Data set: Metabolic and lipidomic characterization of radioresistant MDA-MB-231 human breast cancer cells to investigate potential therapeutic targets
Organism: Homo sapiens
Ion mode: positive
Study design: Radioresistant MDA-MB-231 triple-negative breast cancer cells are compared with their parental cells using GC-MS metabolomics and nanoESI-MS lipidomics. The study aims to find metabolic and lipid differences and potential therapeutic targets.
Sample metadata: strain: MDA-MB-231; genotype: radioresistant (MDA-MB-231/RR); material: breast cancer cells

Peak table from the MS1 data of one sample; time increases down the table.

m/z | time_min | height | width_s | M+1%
684.1 | 0.78 | 2.3e4 | 4 | -
831.4 | 0.78 | 2.1e4 | 5 | -
849.7 | 0.78 | 1.9e4 | 2 | -
671.9 | 0.78 | 1.8e4 | 2 | -
1168.5 | 0.78 | 1.7e4 | 2 | 113
794.6 | 0.78 | 1.7e4 | 1 | -
797.2 | 0.78 | 2.8e4 | 1 | -
834.2 | 0.78 | 2.2e4 | 6 | -
597.2 | 0.78 | 1.9e4 | 1 | -
829.5 | 0.78 | 1.7e4 | 1 | -
628.5 | 0.78 | 1.6e4 | 1 | -
831.9 | 0.78 | 2.8e4 | 8 | -
596.0 | 0.78 | 2.6e4 | 4 | 51
703.5 | 0.78 | 2.6e4 | 8 | -
703.2 | 0.78 | 2.2e4 | 3 | -
792.4 | 0.78 | 2.1e4 | 9 | -
1008.5 | 0.78 | 2.1e4 | 6 | -
1038.5 | 0.78 | 1.9e4 | 7 | -
593.5 | 0.78 | 1.7e4 | 2 | -
804.8 | 0.78 | 3.3e4 | 4 | -
782.6 | 0.78 | 3.0e4 | 1 | -
704.5 | 0.78 | 2.5e4 | 8 | -
733.1 | 0.78 | 2.5e4 | 3 | -
776.7 | 0.78 | 2.3e4 | 1 | 65
607.4 | 0.78 | 2.1e4 | 3 | -
921.3 | 0.78 | 1.9e4 | 2 | -
641.3 | 0.78 | 1.9e4 | 2 | -
627.6 | 0.78 | 1.8e4 | 8 | -
834.8 | 0.78 | 2.5e4 | 9 | -
797.1 | 0.78 | 2.1e4 | 7 | -
748.5 | 0.78 | 2.0e4 | 6 | -
752.4 | 0.78 | 1.9e4 | 7 | -
813.5 | 0.78 | 1.9e4 | 9 | -
1041.0 | 0.78 | 1.6e4 | 2 | -
833.1 | 0.79 | 2.8e4 | 6 | -
1035.8 | 0.79 | 2.7e4 | 3 | -
718.4 | 0.79 | 2.7e4 | 4 | -
768.3 | 0.79 | 2.5e4 | 3 | -
808.9 | 0.79 | 2.2e4 | 5 | 65
791.4 | 0.79 | 2.1e4 | 2 | -
795.5 | 0.79 | 1.9e4 | 14 | -
894.1 | 0.79 | 1.9e4 | 1 | -
1043.3 | 0.79 | 1.6e4 | 1 | 74
895.1 | 0.79 | 3.0e4 | 8 | -
641.0 | 0.79 | 2.4e4 | 4 | -
730.4 | 0.79 | 1.8e4 | 4 | -
707.8 | 0.79 | 1.7e4 | 2 | -
648.6 | 0.79 | 1.7e4 | 3 | -
784.6 | 0.79 | 3.6e4 | 7 | -
595.0 | 0.79 | 3.3e4 | 3 | -
985.3 | 0.79 | 2.2e4 | 2 | -
630.9 | 0.79 | 1.8e4 | 5 | -
610.1 | 0.79 | 3.4e4 | 12 | -
807.7 | 0.79 | 2.1e4 | 4 | -
815.1 | 0.79 | 2.0e4 | 1 | -
799.2 | 0.79 | 1.9e4 | 1 | -
633.0 | 0.79 | 1.8e4 | 5 | -
766.3 | 0.79 | 2.6e4 | 2 | -
627.1 | 0.79 | 2.6e4 | 9 | -
796.7 | 0.79 | 2.1e4 | 12 | -
1168.6 | 0.79 | 2.0e4 | 2 | -
1043.8 | 0.79 | 1.9e4 | 1 | 92
826.7 | 0.79 | 1.8e4 | 4 | -
769.5 | 0.79 | 1.7e4 | 1 | -
827.1 | 0.79 | 1.6e4 | 1 | -
813.2 | 0.79 | 1.6e4 | 2 | -
1013.9 | 0.80 | 3.3e4 | 3 | -
733.5 | 0.80 | 2.9e4 | 5 | -
596.0 | 0.80 | 2.3e4 | 1 | -
647.5 | 0.80 | 1.9e4 | 2 | -
764.5 | 0.80 | 1.6e4 | 4 | -
734.6 | 0.80 | 3.1e4 | 5 | 57
1036.0 | 0.80 | 2.7e4 | 9 | -
748.5 | 0.80 | 2.5e4 | 4 | -
806.5 | 0.80 | 2.2e4 | 6 | 71
719.8 | 0.80 | 2.0e4 | 5 | -
706.4 | 0.80 | 1.8e4 | 3 | -
826.5 | 0.80 | 1.8e4 | 15 | -
781.6 | 0.80 | 1.7e4 | 2 | -
985.6 | 0.80 | 2.6e4 | 1 | -
721.4 | 0.80 | 2.6e4 | 7 | -
797.2 | 0.80 | 2.5e4 | 2 | -
607.9 | 0.80 | 2.2e4 | 8 | -
706.6 | 0.80 | 2.0e4 | 4 | -
1029.5 | 0.80 | 1.7e4 | 1 | 75
580.2 | 0.80 | 1.7e4 | 2 | -
702.7 | 0.80 | 1.7e4 | 2 | -
576.3 | 0.80 | 2.4e4 | 9 | -
685.3 | 0.80 | 2.1e4 | 2 | -
746.8 | 0.80 | 2.1e4 | 1 | -
752.3 | 0.80 | 2.0e4 | 4 | -
827.9 | 0.80 | 1.7e4 | 12 | -
829.0 | 0.80 | 1.6e4 | 2 | -
669.1 | 0.80 | 1.6e4 | 1 | -
1027.5 | 0.80 | 1.6e4 | 3 | -
794.4 | 0.80 | 1.6e4 | 4 | -
814.6 | 0.80 | 2.5e4 | 1 | -
789.6 | 0.80 | 2.3e4 | 2 | -
763.0 | 0.80 | 2.0e4 | 1 | -
842.7 | 0.80 | 1.7e4 | 5 | -
